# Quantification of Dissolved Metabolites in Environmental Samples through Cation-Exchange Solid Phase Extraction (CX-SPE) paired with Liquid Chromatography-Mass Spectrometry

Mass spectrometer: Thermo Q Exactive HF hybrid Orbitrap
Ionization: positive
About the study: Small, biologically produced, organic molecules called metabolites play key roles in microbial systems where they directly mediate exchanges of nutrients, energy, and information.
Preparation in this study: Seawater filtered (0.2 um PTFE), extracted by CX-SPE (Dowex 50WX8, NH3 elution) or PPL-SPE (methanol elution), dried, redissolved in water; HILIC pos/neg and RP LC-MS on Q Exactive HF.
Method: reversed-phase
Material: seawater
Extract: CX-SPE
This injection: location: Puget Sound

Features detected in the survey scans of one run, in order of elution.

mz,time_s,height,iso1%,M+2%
163.962,44,1.5e5,-,-
305.932,44,1.4e5,-,-
173.056,44,1.4e5,-,-
172.153,44,1.3e5,-,-
139.050,44,1.2e5,-,-
239.026,44,1.2e5,-,-
176.960,44,1.1e5,-,-
226.971,44,9.1e4,-,-
262.129,44,9.1e4,-,-
123.742,44,7.2e4,-,-
261.981,44,3.8e5,-,-
98.084,44,3.8e5,-,-
166.108,44,3.3e5,-,-
97.077,44,2.6e5,-,-
157.061,44,2.5e5,-,-
178.998,44,2.0e5,-,-
257.968,44,1.8e5,-,-
304.104,44,1.6e5,-,-
232.093,44,1.5e5,-,-
257.037,44,1.4e5,-,-
231.044,44,1.4e5,-,-
99.092,44,1.4e5,-,-
232.129,44,1.4e5,-,-
109.102,44,1.2e5,-,-
190.082,44,1.2e5,-,-
158.056,44,1.0e5,-,-
264.108,44,8.2e4,-,-
205.118,45,3.4e5,-,-
165.988,45,3.2e5,-,-
101.950,45,3.1e5,-,-
116.052,45,2.8e5,-,-
204.044,45,2.8e5,-,-
181.139,45,2.5e5,-,-
180.883,45,2.5e5,-,-
119.961,45,2.4e5,-,-
222.677,45,2.1e5,61,-
339.219,45,2.1e5,-,-
258.109,45,2.1e5,-,-
215.103,45,1.9e5,-,-
238.965,45,1.8e5,-,-
144.077,45,1.7e5,-,-
273.108,45,1.6e5,-,-
142.996,45,1.6e5,-,-
259.093,45,1.6e5,-,-
263.124,45,1.5e5,-,-
230.102,45,1.5e5,-,-
127.076,45,1.4e5,-,-
125.035,45,1.3e5,-,-
229.082,45,1.3e5,-,-
241.082,45,1.3e5,-,-
150.965,45,1.2e5,-,-
271.104,45,1.2e5,-,-
186.186,45,1.1e5,-,-
260.088,45,1.1e5,-,-
260.001,45,1.1e5,-,-
242.114,45,1.0e5,-,-
160.072,45,8.8e4,-,-
114.067,45,4.6e5,-,-
98.985,45,3.8e5,-,-
124.087,45,3.5e5,-,-
217.572,45,3.4e5,-,-
216.094,45,3.2e5,-,-
192.123,45,2.8e5,-,-
164.038,45,2.7e5,-,-
170.097,45,2.3e5,-,-
158.081,45,2.1e5,-,-
170.081,45,1.7e5,-,-
228.098,45,1.5e5,-,-
229.118,45,1.4e5,-,-
285.120,45,1.4e5,-,-
172.072,45,1.4e5,-,-
447.347,45,1.4e5,-,-
249.054,45,1.2e5,-,-
189.095,45,1.2e5,-,-
186.076,45,1.2e5,-,-
147.113,45,1.2e5,-,-
176.972,45,1.2e5,-,-
255.021,45,1.1e5,-,-
170.092,45,1.1e5,-,-
246.007,45,1.0e5,-,-
109.065,45,1.0e5,-,-
226.071,45,9.1e4,-,-
165.091,45,8.5e4,-,-
199.997,45,2.6e5,-,-
220.118,45,2.5e5,-,-
232.027,45,2.4e5,-,-
218.975,45,2.4e5,-,-
181.646,45,2.0e5,-,-
134.118,45,1.9e5,-,-
347.145,45,1.8e5,-,-
195.077,45,1.7e5,-,-
145.061,45,1.7e5,-,-
202.082,45,1.5e5,-,-
163.001,45,1.2e5,-,-
103.062,45,1.2e5,-,-
246.109,45,1.2e5,-,-
257.113,45,1.1e5,-,-
250.129,45,1.1e5,-,-
244.129,45,1.1e5,-,-
131.076,45,1.1e5,-,-
